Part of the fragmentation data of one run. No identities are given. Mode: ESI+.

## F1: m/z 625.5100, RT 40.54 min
608.5115,7
607.5637,10
520.1279,28
440.4201,5
369.3231,9
339.2985,100
315.2571,7
314.2920,16
313.3450,20
269.1955,6
239.2827,10
185.0814,8
171.0507,6
131.0954,5

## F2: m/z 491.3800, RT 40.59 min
474.5704,2
473.5297,16
446.3200,100
445.3699,12
433.4162,3
428.3265,3
403.0707,2

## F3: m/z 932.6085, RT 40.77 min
915.7932,19
914.6907,43
896.5106,14
887.6899,7
872.9402,7
868.7250,6
770.1110,7
765.5179,6
672.3770,32
670.5578,8
650.5051,9
627.6354,100
626.5991,42
625.7394,11

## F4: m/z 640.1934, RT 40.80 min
622.4408,25
621.5922,17
595.1371,100
593.9453,11
577.2545,28
559.5521,10
558.6604,7
455.3885,7
373.1217,19
371.0400,12
355.1544,48
299.0101,24
297.1039,91
281.0659,82

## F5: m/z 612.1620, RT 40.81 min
417.0381,6
357.0673,41
356.0700,18
355.0698,100
299.0617,76
297.0800,5
287.0065,10
286.0103,6
285.0095,18
281.0509,58
225.0425,12
223.0635,33
221.0837,14
149.0444,8

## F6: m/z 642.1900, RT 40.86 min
624.8107,48
624.0203,71
597.2520,100
596.2572,39
593.1765,88
579.5602,73
578.6350,50
371.2003,73
355.0488,45
299.2316,22
297.0380,30
282.9838,38
281.0847,31
194.9502,61

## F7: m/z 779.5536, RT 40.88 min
761.5543,100
744.7651,12
734.6565,12
692.7708,10
680.7736,13
655.6477,11
625.4094,34
594.7753,11
549.5712,13
525.2410,48
524.4769,16
361.4141,12
339.3176,26
231.0662,19

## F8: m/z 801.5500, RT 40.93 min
219.1739,55
185.0766,10
184.0730,100
125.0005,3

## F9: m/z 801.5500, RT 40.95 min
784.5233,35
783.8176,14
782.5946,3
728.4348,9
727.7861,3
616.3416,3
560.1696,4
219.0785,100
203.0400,8
184.0116,2

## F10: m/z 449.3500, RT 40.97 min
431.3120,22
404.1247,16
313.2804,25
309.1299,90
308.1434,69
307.1601,21
291.0725,67
290.1273,69
289.1077,37
143.0159,16
142.0762,76
141.0455,100
86.0880,16
85.1224,38

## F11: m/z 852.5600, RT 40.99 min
835.6731,28
834.6577,96
794.6735,64
793.9266,17
789.4929,13
767.5322,72
765.5736,60
754.7240,17
751.7037,12
698.5867,11
667.6056,100
624.6349,12
523.2643,16
386.2023,17

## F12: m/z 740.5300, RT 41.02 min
722.7069,51
695.6857,22
682.5591,13
681.5074,100
680.4689,17
677.5253,25
659.4812,22
642.6028,11
599.5497,71
523.5852,64
459.2946,8
402.3095,9
380.3433,8
361.2196,10

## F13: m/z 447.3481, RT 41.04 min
307.1859,88
289.0791,81
166.9912,4
148.9747,6
141.0813,100
99.0915,19
85.0946,28

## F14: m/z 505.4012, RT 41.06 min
497.0963,34
489.1777,22
488.5562,22
487.4659,100
477.4987,20
460.4622,96
447.2030,29
445.4312,19
443.4454,20
418.2232,21
417.2445,29
343.0909,27
283.2588,25
281.1388,28

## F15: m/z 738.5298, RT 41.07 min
721.6407,58
720.5458,44
693.5645,100
680.5681,60
678.7958,33
675.4690,23
657.6464,27
602.5024,29
597.5784,42
553.5510,34
378.2355,26
375.2370,26
319.2876,25
311.1999,22

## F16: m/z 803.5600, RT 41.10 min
709.1975,5
596.8343,5
523.0682,5
509.4372,4
355.0957,5
304.1329,4
260.1502,4
221.1806,14
220.1771,71
219.1740,100
217.0316,5
203.1411,5
184.0730,33
150.1091,5

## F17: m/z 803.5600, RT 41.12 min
786.5302,63
785.7683,23
784.5670,4
730.5293,14
729.5010,5
618.4228,3
617.2799,3
562.2797,4
561.2971,3
221.0943,22
220.1072,82
219.1277,100
204.1785,4
203.0987,6

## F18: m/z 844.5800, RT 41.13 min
826.6479,17
788.6364,11
786.7014,4
759.7614,4
672.7223,14
660.8554,5
659.6151,100
649.6071,28
627.6218,13
626.6479,4
600.5170,4
486.4445,4
363.3360,9
339.3587,10

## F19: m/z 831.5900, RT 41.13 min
806.8671,3
674.7108,2
498.6512,2
493.7893,2
386.1503,2
221.1804,13
220.1773,74
219.1740,100
184.0732,20
107.8855,2
94.0957,2

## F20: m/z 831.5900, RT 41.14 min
813.6096,7
812.7828,5
786.5511,5
785.4661,4
772.7031,4
771.6505,6
646.6535,12
561.4403,3
221.1941,10
220.0899,75
219.0990,100
204.1193,4
203.0676,7
184.0982,3

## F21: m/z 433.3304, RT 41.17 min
415.3898,5
370.2087,3
322.9201,13
320.9149,18
319.0676,3
307.2136,16
293.1608,15
289.1243,93
275.6982,6
275.0774,100
149.0079,49
141.0993,55
127.0863,42
99.0933,12

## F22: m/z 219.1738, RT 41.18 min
203.1812,100
202.0744,16
201.1203,71
177.9700,33
177.1977,23
175.1373,11
173.1984,14
163.1970,38
158.9992,47
157.0793,12
149.1788,28
145.1217,48
135.1013,19
109.1381,20

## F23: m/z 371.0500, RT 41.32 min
355.0675,25
354.2145,4
352.9958,24
328.9517,100
325.3525,4
311.0118,8
295.0018,12
268.9910,4
259.1029,26
241.0953,8
236.9918,3
194.9720,25
146.9675,6
128.9726,8

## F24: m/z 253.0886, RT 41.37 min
235.9812,5
235.1221,74
217.1371,25
210.9743,100
207.1888,13
197.0603,11
195.0308,88
192.9796,11
183.1479,4
174.9691,5
168.9665,8
141.1610,4
123.0207,4
111.1109,4

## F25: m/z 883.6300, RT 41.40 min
865.6162,7
842.4606,14
797.6089,11
796.6344,19
665.4696,10
641.5936,7
623.5366,100
622.5623,22
621.4561,12
601.6530,16
577.7094,9
446.2097,8
284.0022,6
282.9312,42

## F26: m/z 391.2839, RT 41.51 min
373.2657,7
346.2204,2
328.2083,2
279.1198,100
278.2590,4
261.0840,25
260.1998,5
166.8999,23
148.9422,99
113.0713,37
71.1046,14

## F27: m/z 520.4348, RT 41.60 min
506.2567,9
503.3917,36
502.6507,35
501.7833,14
476.0945,16
475.2595,100
457.2986,18
447.3718,30
439.3289,19
417.2550,9
390.3141,11
379.0851,11
331.3200,10
184.2029,12

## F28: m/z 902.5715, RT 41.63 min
885.7906,14
884.7579,39
866.6093,10
844.6233,11
842.5344,49
817.5818,60
815.5402,53
800.6294,18
639.6768,15
603.7178,20
470.4279,30
469.4324,15
455.4009,29
286.9792,100

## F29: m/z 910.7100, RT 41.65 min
893.5569,20
892.5522,26
850.5457,16
847.5900,13
823.6068,38
765.6173,34
725.5251,18
651.7150,15
650.5720,100
649.5885,36
648.5919,39
623.6257,15
431.1302,22
283.0185,16

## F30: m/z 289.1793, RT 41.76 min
272.1803,27
271.2286,100
257.2463,13
254.1828,9
253.1711,12
247.1671,21
244.2316,9
238.8436,11
236.2772,11
231.0917,12
229.0685,13
227.2104,11
107.1261,22
106.0925,54

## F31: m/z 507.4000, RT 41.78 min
499.0885,6
491.3161,8
490.3629,14
489.4628,91
477.4970,7
462.3537,100
461.5425,14
449.3533,7
448.5119,25
447.3975,10
444.4133,6
307.2402,6
253.0460,10
155.0764,22

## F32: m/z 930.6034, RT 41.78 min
768.4542,2
305.0003,5
287.9933,17
286.9901,100
268.9815,2

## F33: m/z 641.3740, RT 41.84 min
624.4671,3
623.5251,9
596.5138,6
595.5818,3
583.4670,3
578.5197,4
561.4691,3
542.4050,2
469.4018,4
456.3858,4
194.9647,100

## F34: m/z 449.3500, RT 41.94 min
431.4126,9
313.3649,7
309.2048,46
308.2177,36
307.2303,11
291.1794,100
290.2225,97
289.2780,37
149.1487,4
143.1329,22
142.1346,90
141.1202,90
100.1104,11
99.1003,30

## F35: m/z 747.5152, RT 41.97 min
602.1801,2
465.2311,5
463.2195,12
185.0766,14
184.0731,100
124.9996,5
124.9374,5

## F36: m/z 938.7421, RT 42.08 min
921.5712,16
920.5693,51
880.6108,22
879.5548,20
851.3027,16
828.2823,13
793.4940,45
792.5847,100
702.4425,14
643.6848,14
621.5406,14
587.6263,13
436.1504,15
345.0280,19

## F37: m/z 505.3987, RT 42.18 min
488.7211,16
487.5214,100
472.3692,9
469.3696,23
461.5414,28
460.4687,84
459.4839,24
457.3586,22
442.2396,41
411.1509,9
367.1934,17
342.1850,9
283.1117,20
212.9529,9

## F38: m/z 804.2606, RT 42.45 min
619.5259,4
605.5499,3
429.0904,5
359.0267,13
355.0694,28
341.0170,6
313.2768,3
299.0623,10
285.0086,7
284.9665,5
281.0511,6
223.0628,5
184.0729,100
149.0437,4

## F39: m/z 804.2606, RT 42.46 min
785.5536,8
741.1874,62
740.5375,12
619.5873,17
519.1046,24
503.1124,100
445.1212,49
429.0764,65
371.0560,58
355.0172,38
340.9951,13
297.0158,16
280.9881,48
266.9355,11

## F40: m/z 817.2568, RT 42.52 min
767.8679,6
719.3453,9
600.5079,50
599.5020,12
461.1978,6
314.2779,32
313.2738,38
310.7518,6
219.1729,16
198.9742,83
195.0015,8
184.0731,100
123.1525,6
119.0858,8

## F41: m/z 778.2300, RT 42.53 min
766.9797,6
675.7891,7
662.4402,6
357.0681,10
355.0711,14
299.0648,8
251.8558,6
184.0732,100
180.9638,6
149.0445,8
139.1695,5

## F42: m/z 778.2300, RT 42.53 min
743.1615,100
741.9847,8
521.2908,9
505.1357,31
504.1862,11
503.1353,8
447.2206,13
445.1212,10
431.1436,15
429.1690,9
373.0820,13
371.0941,12
355.1489,8
281.0352,8

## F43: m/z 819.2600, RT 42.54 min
813.8658,5
714.0187,5
665.4134,4
647.5029,11
625.5198,7
599.2354,5
480.5469,5
447.3376,7
302.0395,6
260.8276,5
254.8750,5
195.0025,100
184.0730,22
157.1458,4

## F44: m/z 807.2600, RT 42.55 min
744.1102,100
506.1398,64
505.2599,45
504.1173,27
447.2691,27
446.2448,24
432.1948,31
431.1642,31
430.1791,20
429.2667,20
373.1273,33
282.0984,23
281.0848,29
184.1338,19

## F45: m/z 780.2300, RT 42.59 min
762.4929,7
745.0720,100
721.5999,6
523.1268,8
521.1647,7
507.1847,21
506.1148,11
505.2091,15
447.2175,12
433.1371,10
431.1806,10
373.1582,11
372.1402,7
184.0337,7

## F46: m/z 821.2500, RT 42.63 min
803.6129,16
802.8516,10
761.5372,9
649.5082,28
648.6146,100
647.5381,14
636.7673,7
626.6699,23
625.7819,7
576.6133,15
575.5261,6
459.2875,7
195.0089,7
184.0457,20

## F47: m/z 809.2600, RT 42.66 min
746.1769,100
624.6475,97
623.5557,98
508.0965,40
507.1513,38
506.1695,44
505.1656,26
432.2113,30
431.1307,28
374.1805,33
373.1049,29
358.0567,26
283.0287,25
183.9744,46

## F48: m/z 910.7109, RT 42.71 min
893.6880,8
875.5137,7
851.5015,12
850.4722,16
847.6818,7
825.5862,14
824.6643,7
823.6731,7
792.4923,15
791.5228,100
725.7227,14
650.5922,15
648.5797,7
576.5937,6

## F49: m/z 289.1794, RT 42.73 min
272.9293,19
272.0600,16
271.2523,100
253.0411,18
245.1743,9
232.2832,12
231.1403,14
229.2740,10
228.2389,11
225.8430,10
211.2030,14
201.1059,10
107.0880,33
106.0476,39

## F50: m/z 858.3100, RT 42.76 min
840.7379,17
839.7723,5
798.5231,4
771.5791,42
770.5029,18
760.7523,8
691.6962,5
673.5977,100
672.5986,5
651.6583,9
615.6597,4
597.5991,4
283.0693,9
207.9893,5

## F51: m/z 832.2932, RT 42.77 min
745.4761,16
647.4978,8
359.0289,10
355.0697,32
341.0170,5
299.0620,12
285.0088,8
281.0508,15
239.0935,6
225.0439,7
221.0841,11
207.9980,6
184.0732,100
149.0449,10

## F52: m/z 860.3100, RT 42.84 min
842.6575,27
841.7200,6
802.6798,21
800.7018,8
773.6589,37
772.6644,8
771.8744,6
675.6385,100
674.8141,11
657.6849,7
653.7094,16
600.6315,17
599.6852,6
208.2017,7

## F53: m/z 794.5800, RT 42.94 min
794.5708,3
622.6173,5
578.2930,4
577.5820,100
576.5684,29
575.5906,18

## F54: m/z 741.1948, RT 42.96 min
723.6702,79
722.7814,41
719.4462,24
696.6064,41
695.5071,19
683.5364,26
682.5934,30
681.5034,34
679.4305,17
643.6464,30
625.5928,25
600.5852,100
599.5211,30
523.6255,29

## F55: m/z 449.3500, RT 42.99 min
433.1400,4
431.3404,4
309.1573,14
308.2466,10
307.0910,4
291.1549,99
290.1339,100
289.0493,36
149.0947,3
143.1210,11
142.0736,54
141.0557,61
99.0875,17
85.0923,22

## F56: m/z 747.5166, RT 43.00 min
718.0086,3
712.2601,3
634.0836,3
561.1096,3
520.1652,3
463.2166,6
372.0758,3
345.8459,3
305.8524,3
246.2368,3
185.0765,14
184.0730,100
148.0984,3
118.8368,3

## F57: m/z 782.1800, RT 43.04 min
782.1873,100
184.0730,12

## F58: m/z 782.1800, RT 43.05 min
764.6960,21
763.6078,16
747.2351,100
746.3354,21
723.5592,28
722.6033,19
641.5248,29
525.2368,11
508.1259,13
507.1363,26
505.2535,10
375.1060,12
373.1426,13
183.9686,53

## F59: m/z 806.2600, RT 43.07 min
743.2776,89
742.4415,25
505.1191,100
504.2123,23
503.1370,29
447.1555,39
431.0999,46
430.1206,25
373.1226,38
372.1821,28
371.1692,30
357.0790,25
355.0885,30
281.0917,29

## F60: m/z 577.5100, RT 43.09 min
560.4951,22
559.5449,54
521.6346,20
503.5838,42
321.2914,81
320.2895,100
319.3271,32
265.2722,50
264.2893,77
263.2826,76
246.2574,20
241.2031,23
240.2101,36
239.2185,53

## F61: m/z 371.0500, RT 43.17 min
355.0908,100
354.2317,2
353.1893,12
328.9907,51
310.9994,5
295.0856,6
259.1354,20
241.1973,6
195.0109,14
147.0291,4
129.0289,6

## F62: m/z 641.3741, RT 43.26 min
625.4504,37
624.4750,49
623.6279,36
607.3549,41
597.4514,57
593.3381,58
582.4691,24
579.4321,48
561.3431,23
536.6154,18
371.1423,26
355.2190,21
196.0273,39
195.0847,100

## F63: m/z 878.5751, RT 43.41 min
861.8553,5
860.7284,15
834.7593,5
820.6801,8
818.6465,7
815.7726,5
796.7180,6
793.6057,25
792.5619,19
791.5286,100
780.4553,6
693.6238,26
594.4794,7
287.0926,6

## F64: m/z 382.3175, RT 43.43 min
365.2256,13
364.2686,25
347.3886,3
339.3572,2
337.2824,25
336.6816,2
327.1254,5
323.9342,2
322.7320,2
319.1913,3
247.2217,2
175.0275,56
103.0288,100

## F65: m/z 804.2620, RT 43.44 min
787.9175,6
647.2653,5
459.2036,6
454.2525,6
447.3414,13
418.0441,6
401.8163,5
368.1677,5
359.0305,16
355.0691,24
299.0617,8
197.0319,6
184.0733,100
154.1353,6

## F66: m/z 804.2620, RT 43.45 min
741.1099,76
619.5637,11
519.1131,18
503.1201,100
445.1562,44
429.1052,57
389.1110,8
371.1071,47
355.0462,51
341.0994,11
297.1593,14
281.0004,52
266.9365,7
184.0954,6

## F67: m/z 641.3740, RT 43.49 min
624.5861,7
623.6486,13
622.9548,6
596.4253,5
583.4323,4
582.5480,5
581.3617,6
578.4952,9
511.4219,5
456.3904,6
410.0150,4
372.4502,4
341.3416,5
194.9676,100

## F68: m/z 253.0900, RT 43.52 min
236.0049,5
235.0923,100
225.2131,9
217.2151,18
210.9260,78
197.0882,5
195.0490,70
194.0674,5
193.0714,13
177.0914,7
169.0000,7
151.1120,6
137.1607,6
123.0485,5

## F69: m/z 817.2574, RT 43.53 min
680.3461,4
607.5155,4
537.6553,4
394.8863,4
230.9546,4
224.1539,3
219.1737,28
198.9738,54
195.0028,5
185.0764,12
184.0730,100
105.0929,3
92.0125,4

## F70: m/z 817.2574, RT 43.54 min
798.6752,25
772.5891,17
758.5460,16
757.5543,24
744.5199,33
688.4814,17
645.5592,26
632.6417,100
631.6238,66
600.6041,100
599.6870,89
219.1157,24
198.9157,28
184.0027,47

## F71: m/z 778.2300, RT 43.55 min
760.5060,7
743.1539,100
741.9237,7
521.2194,10
505.1097,37
504.1434,19
503.1071,12
447.1664,13
445.2437,8
431.0518,11
372.0690,8
371.0776,10
355.1258,7
183.9984,35

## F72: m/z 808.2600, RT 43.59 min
790.6129,7
789.6571,7
749.6215,9
745.0421,10
721.6108,5
720.5083,4
667.5906,11
666.6260,4
623.5726,100
622.7528,5
507.1145,4
505.0081,5
431.1078,4
184.0444,15

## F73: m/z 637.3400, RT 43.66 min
581.2731,22
432.1468,8
431.1625,100
417.1460,4
385.2553,4
376.1040,3
375.0921,38
367.2068,10
353.1598,21
337.2076,4
311.1123,4
297.0872,16
285.0792,6
229.0409,5

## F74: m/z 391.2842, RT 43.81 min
373.2447,5
279.0731,91
261.0425,21
259.9720,2
166.9585,17
148.9559,100
113.0565,35

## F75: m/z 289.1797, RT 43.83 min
272.1021,18
271.1281,100
253.2087,18
244.1890,11
243.1884,14
229.2281,22
228.2671,25
219.0260,10
215.1372,11
207.1635,12
187.2209,12
177.0612,22
107.0089,24
106.1411,38

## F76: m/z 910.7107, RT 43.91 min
893.6766,26
892.6615,23
850.6487,25
847.5088,15
823.5706,32
792.5751,14
791.7083,22
771.5353,16
725.6533,27
668.5793,14
651.7028,20
650.6721,100
648.6368,16
283.0637,35

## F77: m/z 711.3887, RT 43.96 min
693.5012,7
667.5769,3
666.5773,100
665.8149,10
653.3970,13
651.5465,2
650.8905,2
648.4508,29
630.6476,2
613.5728,4
610.4642,5
597.5612,2
587.4972,2
526.4462,3

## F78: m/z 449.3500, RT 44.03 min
431.3318,11
309.1858,21
308.1555,13
307.2735,6
291.0870,100
290.1064,92
289.1224,36
149.9599,4
148.9752,6
143.0986,10
142.1005,50
141.0703,67
99.0854,18
85.1038,20

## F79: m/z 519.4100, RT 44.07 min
503.2497,40
502.4630,21
501.3996,100
500.5398,10
483.5107,9
475.2007,16
474.3791,39
461.3578,15
459.3616,14
456.3150,11
445.2684,11
281.0591,16
196.9495,9
194.9904,9

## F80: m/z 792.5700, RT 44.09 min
792.5795,7
774.6031,3
651.5840,11
607.6078,42
606.6156,8
605.5980,6
576.2394,3
575.5671,100
463.2908,2
437.2661,12

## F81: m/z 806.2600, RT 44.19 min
788.5879,68
787.6625,30
747.5870,22
743.4109,25
724.6140,18
719.5133,43
701.6655,18
665.6687,16
621.6094,100
620.7972,23
505.2047,38
504.1532,19
371.1278,21
184.0047,83

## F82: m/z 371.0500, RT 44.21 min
355.0815,34
353.1347,27
352.3170,5
330.0122,5
329.0247,100
325.2642,5
311.0443,10
294.9442,12
268.9723,4
259.1377,50
241.1049,17
194.9754,23
147.0172,16
128.9728,14

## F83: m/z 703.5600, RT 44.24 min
703.5527,4
685.5857,20
644.5776,2
186.0421,10
185.0096,25
184.0293,100

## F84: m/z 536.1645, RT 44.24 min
415.0363,40
359.0279,15
344.9760,26
341.0174,12
326.9655,9
299.0616,100
281.0510,81
239.0949,5
225.0428,5
223.0631,10
221.0839,15
167.0553,13
149.0447,61
147.0655,4

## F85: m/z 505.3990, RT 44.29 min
489.2214,7
487.4161,39
460.3708,100
459.4658,24
447.0085,7
445.5086,9
401.9482,7
399.3691,6
393.2815,5
302.1992,7
283.2278,11
281.1755,5
195.0005,13
149.0594,6

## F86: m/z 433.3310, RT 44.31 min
416.3914,6
415.2284,15
322.9204,42
320.9062,48
318.9495,8
307.2058,25
293.2229,24
289.0648,96
275.0842,100
211.0076,6
149.0086,24
141.0422,68
127.0486,59
99.0919,20

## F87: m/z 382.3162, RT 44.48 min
365.3404,4
364.3416,16
347.4154,2
337.1699,24
323.3468,2
322.3048,4
319.2828,4
270.7349,2
175.0563,54
103.0622,100

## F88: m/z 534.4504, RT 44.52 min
517.3850,48
516.4336,100
489.4061,65
476.3503,28
474.3969,29
471.3235,49
458.1024,17
447.3188,22
435.1831,11
404.2681,29
312.1267,12
238.1186,14
237.0764,20
155.1413,11

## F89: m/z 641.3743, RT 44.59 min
624.5928,6
623.5251,38
596.5735,11
581.1794,7
578.5167,14
560.5713,7
545.3450,6
517.5571,47
509.4272,7
495.4298,7
456.4169,14
355.3632,8
339.3116,7
195.0489,100

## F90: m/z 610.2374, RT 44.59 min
418.9950,5
415.0364,10
400.9833,13
355.0695,100
344.9748,5
299.0617,17
285.0093,30
281.0511,17
239.0945,14
221.0839,30
185.0769,8
184.0730,45
149.0448,16
104.1069,21

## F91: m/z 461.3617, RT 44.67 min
443.3728,5
321.1438,67
307.1529,73
303.0379,75
289.0689,100
166.9703,5
155.1716,47
148.9514,13
141.0778,94
113.0893,3
99.0645,48
97.1263,4
85.0946,33

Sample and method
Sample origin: Mus musculus
MS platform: LTQ Orbitrap Velos
Preparation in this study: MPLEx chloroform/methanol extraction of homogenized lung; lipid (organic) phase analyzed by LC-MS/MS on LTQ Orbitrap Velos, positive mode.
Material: lung
Method: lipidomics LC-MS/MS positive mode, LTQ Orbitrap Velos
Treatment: mock infection (PBS)
Time: 1 days
Data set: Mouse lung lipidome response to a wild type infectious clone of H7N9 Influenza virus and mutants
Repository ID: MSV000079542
